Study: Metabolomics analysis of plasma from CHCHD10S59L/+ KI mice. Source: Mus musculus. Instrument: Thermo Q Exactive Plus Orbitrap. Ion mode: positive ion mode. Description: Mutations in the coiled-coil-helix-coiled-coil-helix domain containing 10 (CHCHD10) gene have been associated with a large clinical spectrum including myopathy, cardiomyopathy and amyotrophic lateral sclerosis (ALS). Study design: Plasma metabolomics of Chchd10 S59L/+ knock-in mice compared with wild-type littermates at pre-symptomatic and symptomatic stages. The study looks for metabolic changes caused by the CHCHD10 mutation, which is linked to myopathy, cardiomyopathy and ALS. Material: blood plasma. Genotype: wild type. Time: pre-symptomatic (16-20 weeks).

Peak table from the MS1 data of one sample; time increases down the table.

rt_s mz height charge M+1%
746 399.199 1.2e6 - -
746 130.050 2.9e6 1 6
747 288.156 3.4e6 1 13
747 456.275 9.7e5 1 11
747 162.113 3.4e6 1 8
747 132.077 3.2e6 1 4
747 114.067 1.2e6 - -
747 147.077 9.8e5 - -
747 204.124 8.1e5 1 7
747 160.134 7.0e5 - -
747 144.102 5.6e5 - -
748 455.774 1.6e6 1 17
748 452.206 1.2e6 - -
748 468.201 5.1e5 1 21
748 224.129 2.2e6 - -
748 356.256 4.7e5 1 33
749 496.341 1.1e6 - -
749 184.170 1.4e6 1 11
749 205.119 3.2e6 1 9
749 132.066 2.7e6 - -
749 483.787 5.4e5 - -
750 257.062 2.1e6 - -
750 491.148 1.0e6 1 35
750 114.056 7.3e5 - -
750 484.289 5.4e5 - -
750 113.964 1.2e6 - -
750 725.235 1.0e6 1 35
750 143.082 7.5e5 - -
750 238.100 6.7e5 - -
750 492.201 5.4e5 1 25
750 174.009 4.8e5 - -
750 513.096 4.6e5 1 27
750 756.178 1.5e6 1 32
750 106.087 1.4e6 - -
750 190.091 1.0e6 - -
750 440.750 4.7e5 - -
751 132.066 2.9e6 - -
751 306.015 7.9e5 - -
751 114.092 5.6e5 - -
751 422.195 3.5e6 1 22
751 522.091 1.7e6 1 22
752 329.031 2.2e6 - -
752 196.061 1.4e6 1 10
752 398.159 1.3e6 - -
752 285.041 9.1e5 - -
752 501.263 8.3e5 1 14
752 244.015 2.0e6 - -
752 72.045 4.9e5 - -
752 110.009 1.1e6 - -
752 128.951 5.1e5 - -
753 475.771 2.1e6 2 55
753 462.257 7.0e5 - -
753 187.072 6.7e5 - -
753 131.082 7.7e5 - -
753 104.108 2.5e6 1 6
753 132.077 1.6e6 - -
753 113.964 1.2e6 - -
753 154.991 5.7e5 - -
753 147.077 4.8e5 - -
754 476.779 2.0e6 2 51
754 162.113 2.4e6 1 8
754 83.061 1.4e6 - -
754 159.077 1.1e6 1 10
754 234.998 7.7e5 - -
754 204.124 6.1e5 1 18
754 158.154 5.5e5 - -
754 160.134 5.3e5 - -
754 169.978 5.2e5 - -
754 273.049 9.5e5 - -
754 153.033 6.9e5 - -
755 496.341 5.1e5 1 36
755 441.758 3.1e6 2 54
755 462.764 1.6e6 2 63
755 461.756 1.3e6 - -
755 212.044 9.9e5 - -
755 436.175 8.2e5 1 28
756 442.761 4.7e5 - -
756 61.041 6.3e5 - -
756 88.076 1.5e6 - -
756 394.164 4.8e5 1 17
757 198.088 7.2e5 1 14
757 428.244 2.7e6 2 36
757 292.115 6.1e5 - -
757 235.188 6.1e5 - -
758 496.341 6.1e5 - -
758 106.087 1.2e6 - -
758 339.204 5.9e5 1 26
758 122.097 1.8e6 - -
758 480.201 1.6e6 1 23
759 291.013 4.8e5 - -
759 469.771 9.4e5 1 25
760 114.067 1.8e6 - -
760 123.075 5.3e5 - -
760 470.273 5.1e5 2 46
760 70.066 5.1e5 - -
760 106.087 1.3e6 - -
761 768.958 7.5e5 2 87
761 110.009 1.0e6 - -
761 440.751 7.1e5 2 60
761 496.341 6.1e5 - -
762 288.156 2.8e6 1 15
763 104.108 2.8e6 - -
763 162.113 2.4e6 1 7
763 132.077 1.5e6 - -
763 74.097 8.2e5 - -
763 204.124 6.8e5 - -
763 160.134 5.4e5 - -
763 496.341 5.3e5 - -
763 244.166 2.4e6 - -
763 424.174 1.7e6 1 23
763 266.161 1.4e6 1 12
763 235.056 8.8e5 - -
763 228.099 8.5e5 - -
764 132.102 1.1e6 - -
764 334.162 9.0e5 1 13
764 400.174 6.7e5 - -
765 332.146 1.0e6 1 16
765 60.045 6.3e5 - -
766 242.151 6.4e5 - -
766 394.164 3.2e6 1 19
766 110.009 7.9e5 - -
766 114.067 1.7e6 1 5
766 447.758 8.9e5 - -
766 168.077 7.3e5 - -
766 104.108 3.3e6 1 6
766 162.113 2.1e6 1 8
766 132.077 1.3e6 - -
766 291.013 7.8e5 - -
766 204.124 7.3e5 - -
766 160.134 7.1e5 - -
767 494.216 7.8e5 1 25
767 114.092 5.8e5 - -
768 114.067 1.2e6 - -
768 410.195 5.9e5 - -
768 454.185 1.3e6 1 26
768 482.216 7.5e5 1 25
769 454.748 4.9e5 - -
769 463.265 1.6e6 - -
769 442.221 4.9e5 - -
769 496.341 4.7e5 - -
770 438.190 2.7e6 1 22
770 132.066 1.4e6 - -
771 428.745 1.2e6 - -
771 455.756 1.3e6 2 55
771 235.056 7.6e5 - -
771 132.077 5.4e5 - -
772 462.763 2.6e6 1 21
772 408.179 2.6e6 1 21
772 83.061 1.1e6 - -
772 132.066 1.3e6 - -
773 435.753 9.8e5 - -
773 83.061 1.1e6 - -
773 449.268 1.1e6 - -
774 144.066 1.3e6 - -
774 190.071 7.6e5 1 11
774 309.166 7.2e5 1 17
774 466.185 5.8e5 1 23
774 254.066 5.6e5 - -
774 114.067 1.8e6 - -
774 147.077 6.5e5 - -
774 160.134 5.6e5 - -
774 74.072 5.6e5 - -
774 131.082 5.1e5 - -
774 104.108 3.2e6 1 6
774 162.113 2.8e6 1 7
774 257.075 2.8e6 - -
774 132.077 2.4e6 1 4
774 74.097 7.5e5 - -
774 227.064 7.3e5 - -
774 291.013 7.0e5 - -
774 204.124 6.6e5 1 11
774 61.041 6.2e5 - -
775 496.341 2.1e6 1 29
775 244.166 2.6e6 - -
775 424.174 4.8e5 - -
776 88.076 1.7e6 - -
776 231.098 5.2e5 1 15
776 72.082 4.7e5 - -
776 384.179 2.4e6 - -
776 434.768 5.0e5 2 57
777 187.145 7.6e5 1 10
777 74.097 7.3e5 - -
778 132.066 1.3e6 - -
778 149.101 7.0e5 - -
779 398.159 7.2e5 1 19
780 410.159 8.9e5 1 18
780 72.082 4.8e5 - -
780 162.113 2.4e6 1 6
780 132.077 1.4e6 - -
780 291.013 6.3e5 - -
780 204.124 5.8e5 - -
781 455.249 5.6e5 - -
781 334.162 1.3e6 1 18
781 143.082 6.6e5 - -
782 104.108 2.0e6 1 8
782 88.040 1.5e6 - -
782 83.061 1.2e6 1 6
782 454.748 8.5e5 - -
782 246.146 5.2e5 - -
783 364.172 8.1e5 - -
783 441.758 7.5e5 - -
783 480.201 5.1e5 1 24
783 88.040 1.5e6 - -
783 132.066 1.1e6 - -
783 260.161 9.8e5 1 12
783 74.097 7.9e5 - -
784 132.066 1.1e6 - -
784 263.124 6.7e5 - -
784 112.076 5.4e5 - -
785 132.066 1.0e6 - -
785 287.147 9.4e5 - -
786 114.067 1.4e6 - -
786 291.013 1.1e6 - -
786 204.124 7.7e5 - -
786 160.134 7.4e5 - -
786 74.097 7.5e5 - -
786 344.230 5.4e5 1 18
786 140.144 5.4e5 - -
786 442.185 4.9e5 1 22
786 88.040 1.4e6 - -
786 61.041 6.2e5 - -
787 147.077 5.7e5 - -
787 132.077 2.2e6 - -
787 162.113 2.2e6 - -
787 119.090 6.7e5 - -
787 74.072 4.9e5 - -
788 132.066 1.0e6 - -
789 231.171 5.7e5 - -
789 424.175 4.9e5 - -
789 88.040 1.4e6 - -
790 217.155 6.7e5 - -
790 74.097 7.7e5 - -
790 233.114 6.9e5 1 13
791 397.210 6.5e5 - -
791 435.252 1.4e6 - -
791 333.150 4.9e5 - -
792 382.164 3.3e6 1 18
792 332.146 3.0e6 - -
792 112.088 2.8e6 - -
792 244.166 2.3e6 - -
792 131.090 4.9e5 - -
792 420.753 8.3e5 1 19
792 386.159 5.9e5 1 19
794 74.072 8.9e5 - -
794 291.013 8.5e5 - -
794 170.118 6.3e5 - -
794 147.077 5.4e5 - -
794 162.113 2.8e6 1 9
794 132.077 2.1e6 - -
794 114.067 1.4e6 - -
794 204.124 8.4e5 - -
794 160.134 7.6e5 - -
794 144.102 5.4e5 - -
794 496.341 1.1e6 1 19
794 301.044 9.6e5 1 9
794 257.054 7.7e5 - -
794 273.049 7.5e5 - -
795 113.108 1.3e6 - -
795 230.151 1.3e6 - -
795 74.097 7.4e5 - -
795 420.180 4.7e5 - -
796 384.179 4.9e5 - -
796 293.099 1.4e6 - -
796 111.075 7.5e5 - -
796 74.061 5.9e5 - -
796 102.056 1.5e6 - -
797 88.040 1.3e6 - -
797 427.742 1.9e6 - -
798 132.066 9.2e5 1 8
798 201.124 8.1e5 - -
798 357.009 2.6e6 1 24
798 302.135 1.2e6 - -
798 384.143 7.5e5 1 16
799 104.108 1.9e6 - -
799 132.077 9.0e5 - -
799 428.244 8.4e5 - -
799 320.146 6.9e5 - -
799 359.008 1.7e6 1 14
799 187.108 6.5e5 - -
799 93.045 6.3e5 - -
799 244.095 5.3e5 - -
800 162.113 1.4e6 - -
800 356.016 4.8e5 - -
800 95.061 1.1e6 - -
800 145.098 9.8e5 - -
800 455.756 4.7e5 2 62
800 372.143 2.5e6 1 13
800 301.002 1.1e6 - -
801 299.004 1.6e6 - -
801 83.061 1.4e6 - -
801 88.040 1.2e6 - -
801 157.074 9.5e5 - -
801 132.077 6.8e5 - -
801 297.007 2.7e6 - -
801 106.087 1.4e6 - -
802 496.341 5.5e5 - -
803 128.071 1.5e6 - -
803 274.140 1.0e6 1 13
803 372.250 1.0e6 1 19
803 60.045 5.2e5 - -
803 124.087 4.7e5 - -
804 413.745 1.0e6 2 60
804 147.113 1.4e6 1 7
804 74.097 7.9e5 - -
804 112.076 6.1e5 - -
804 226.144 6.0e5 1 15
805 145.098 1.3e6 - -
805 111.075 1.2e6 - -
805 385.183 7.1e5 1 16
806 104.108 1.6e6 - -
806 132.077 7.5e5 - -
806 264.091 1.3e6 1 18
807 370.164 2.2e6 1 16
807 145.098 1.2e6 1 11
807 162.113 1.2e6 - -
807 74.097 7.7e5 - -
808 448.748 4.9e5 - -
808 285.070 8.4e5 - -
809 102.056 1.3e6 1 6
810 132.066 9.0e5 - -
810 330.240 5.9e5 - -
810 265.192 4.8e5 - -
811 83.061 1.1e6 - -
811 386.141 4.9e5 2 58
811 72.082 4.9e5 - -
812 70.066 5.0e5 - -
812 88.040 1.1e6 - -
812 111.075 6.4e5 - -
812 368.148 3.0e6 - -
812 72.082 5.1e5 - -
813 104.108 2.7e6 1 5
813 162.113 1.9e6 1 6
813 132.077 1.1e6 1 5
813 291.013 5.7e5 - -
813 204.124 5.7e5 - -
813 74.072 5.0e5 - -
813 230.151 5.5e5 - -
814 546.255 6.7e5 1 28
814 314.137 2.5e6 1 13
814 177.123 5.6e5 - -
815 74.097 7.6e5 - -
815 161.129 1.4e6 - -
815 158.093 3.1e6 1 8
815 176.117 2.4e6 1 6
815 130.098 1.9e6 - -
815 70.066 1.2e6 - -
815 344.255 5.1e5 1 20
816 413.178 5.8e5 1 21
816 412.174 3.3e6 - -
816 523.131 5.0e5 - -
817 70.066 1.1e6 - -
817 72.082 5.6e5 - -
817 88.040 1.1e6 - -
818 104.108 2.0e6 1 6
818 162.113 1.6e6 1 8
818 102.056 9.8e5 - -
818 353.011 4.8e5 - -
818 470.216 1.0e6 1 23
818 72.082 5.4e5 - -
818 384.179 1.9e6 1 16
819 61.041 6.6e5 - -
819 428.169 3.2e6 1 17
819 102.056 9.9e5 - -
819 114.092 5.3e5 - -
820 189.135 1.3e6 1 10
820 132.077 8.3e5 - -
821 129.103 8.6e5 - -
821 132.066 8.8e5 - -
822 83.061 1.2e6 - -
822 426.190 8.3e5 - -
822 279.207 5.2e5 1 17
822 112.076 5.0e5 - -
822 274.141 4.9e5 - -
822 230.151 7.4e5 1 14
822 382.164 6.0e5 - -
822 74.097 7.6e5 - -
823 454.185 4.7e5 - -
823 414.154 4.7e5 - -
823 132.066 9.0e5 - -
824 74.097 7.8e5 - -
824 307.078 5.0e5 1 17
825 112.076 5.1e5 - -
825 145.098 7.6e5 - -
825 398.159 7.4e5 1 18
826 132.077 1.1e6 - -
826 104.108 2.7e6 1 5
826 162.113 2.1e6 1 7
826 291.013 6.4e5 - -
826 204.124 4.9e5 1 11
826 160.134 4.6e5 - -
826 386.195 8.8e5 - -
826 283.141 6.4e5 - -
826 74.061 5.3e5 - -
827 132.066 9.1e5 - -
827 302.245 4.8e5 1 18
827 332.146 6.4e5 1 15
827 112.076 5.6e5 1 8
828 74.097 7.5e5 - -
828 88.040 1.2e6 - -
828 496.341 6.9e5 - -
